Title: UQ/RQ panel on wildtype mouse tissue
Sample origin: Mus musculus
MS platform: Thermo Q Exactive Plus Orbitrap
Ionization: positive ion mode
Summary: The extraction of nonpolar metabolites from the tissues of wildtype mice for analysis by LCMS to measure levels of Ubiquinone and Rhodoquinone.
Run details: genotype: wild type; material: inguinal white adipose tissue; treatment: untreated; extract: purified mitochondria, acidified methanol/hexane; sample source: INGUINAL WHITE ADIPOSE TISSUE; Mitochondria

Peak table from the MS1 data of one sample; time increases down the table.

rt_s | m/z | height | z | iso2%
245 | 603.529 | 3.4e4 | - | -
245 | 833.439 | 3.1e4 | 1 | -
245 | 642.369 | 2.8e4 | - | -
245 | 773.430 | 2.5e4 | - | -
245 | 704.523 | 2.4e4 | - | -
245 | 864.506 | 1.6e4 | - | -
245 | 729.544 | 1.4e4 | - | -
246 | 605.389 | 2.4e4 | - | -
246 | 618.426 | 2.3e4 | - | -
246 | 604.397 | 2.2e4 | - | -
246 | 669.520 | 1.3e4 | - | -
246 | 833.609 | 1.3e4 | - | -
247 | 878.500 | 4.8e4 | 1 | -
247 | 881.281 | 2.3e4 | - | -
247 | 743.552 | 2.2e4 | - | -
247 | 795.441 | 2.0e4 | - | -
247 | 695.429 | 1.4e4 | - | -
247 | 833.630 | 1.3e4 | - | -
247 | 616.471 | 4.7e4 | - | -
247 | 740.549 | 2.8e4 | - | -
247 | 633.361 | 2.6e4 | - | -
247 | 879.490 | 2.4e4 | - | -
247 | 614.369 | 2.3e4 | 1 | -
247 | 631.210 | 2.1e4 | - | -
247 | 650.490 | 2.0e4 | - | -
247 | 754.522 | 1.9e4 | - | -
247 | 718.433 | 1.9e4 | - | -
248 | 605.472 | 1.6e4 | - | -
248 | 721.554 | 1.5e4 | - | -
248 | 685.203 | 1.4e4 | - | -
248 | 611.503 | 1.4e4 | - | -
249 | 615.478 | 3.8e4 | - | -
249 | 638.657 | 2.3e4 | 1 | -
249 | 638.536 | 2.1e4 | - | -
249 | 898.765 | 2.0e4 | - | -
249 | 611.354 | 1.9e4 | - | -
249 | 858.498 | 1.7e4 | - | -
249 | 624.467 | 1.7e4 | - | -
249 | 846.627 | 3.4e4 | - | -
249 | 745.577 | 3.2e4 | - | -
249 | 746.577 | 3.0e4 | - | -
249 | 657.530 | 2.9e4 | - | -
249 | 704.516 | 2.8e4 | - | -
249 | 808.595 | 2.7e4 | - | -
249 | 718.561 | 1.9e4 | - | -
249 | 634.981 | 1.6e4 | - | -
250 | 752.522 | 5.3e4 | - | -
250 | 949.654 | 5.0e4 | - | -
250 | 635.990 | 4.7e4 | 2 | -
250 | 774.599 | 4.6e4 | 1 | -
250 | 832.644 | 4.3e4 | - | -
250 | 689.525 | 3.8e4 | - | -
250 | 802.603 | 3.7e4 | - | -
250 | 854.588 | 2.4e4 | - | -
250 | 841.640 | 2.2e4 | - | -
250 | 950.638 | 2.2e4 | - | -
250 | 811.555 | 2.1e4 | - | -
250 | 864.651 | 2.1e4 | - | -
250 | 669.315 | 1.9e4 | - | -
250 | 912.718 | 1.9e4 | - | -
250 | 637.381 | 1.8e4 | - | -
250 | 622.433 | 1.6e4 | - | -
250 | 861.632 | 1.3e4 | - | -
250 | 694.028 | 5.1e4 | - | -
250 | 752.061 | 4.7e4 | - | -
250 | 660.493 | 4.1e4 | - | -
250 | 687.553 | 3.6e4 | - | -
250 | 649.482 | 3.5e4 | - | -
250 | 810.108 | 3.5e4 | - | -
250 | 759.570 | 2.7e4 | - | -
250 | 710.581 | 2.2e4 | - | -
250 | 968.681 | 1.8e4 | - | -
250 | 931.666 | 1.8e4 | - | -
250 | 988.707 | 1.5e4 | - | -
251 | 723.048 | 6.0e4 | - | -
251 | 665.008 | 5.7e4 | - | -
251 | 619.962 | 5.3e4 | - | -
251 | 698.538 | 4.1e4 | - | -
251 | 608.484 | 3.1e4 | 1 | -
251 | 818.613 | 3.0e4 | - | -
251 | 904.688 | 2.8e4 | 1 | -
251 | 627.479 | 2.6e4 | - | -
251 | 655.374 | 2.5e4 | - | -
251 | 910.683 | 2.4e4 | - | -
251 | 766.066 | 2.2e4 | - | -
251 | 897.715 | 1.9e4 | - | -
251 | 632.638 | 1.5e4 | - | -
252 | 606.972 | 4.6e4 | 2 | -
252 | 796.621 | 3.7e4 | - | -
252 | 852.122 | 3.5e4 | - | -
252 | 919.699 | 2.3e4 | - | -
252 | 818.470 | 1.8e4 | - | -
252 | 891.668 | 1.7e4 | - | -
252 | 697.508 | 3.6e4 | - | -
252 | 812.641 | 3.2e4 | - | -
252 | 792.572 | 3.1e4 | - | -
252 | 870.708 | 2.7e4 | - | -
252 | 876.660 | 2.6e4 | - | -
252 | 940.527 | 1.4e4 | - | -
253 | 729.551 | 3.7e4 | - | -
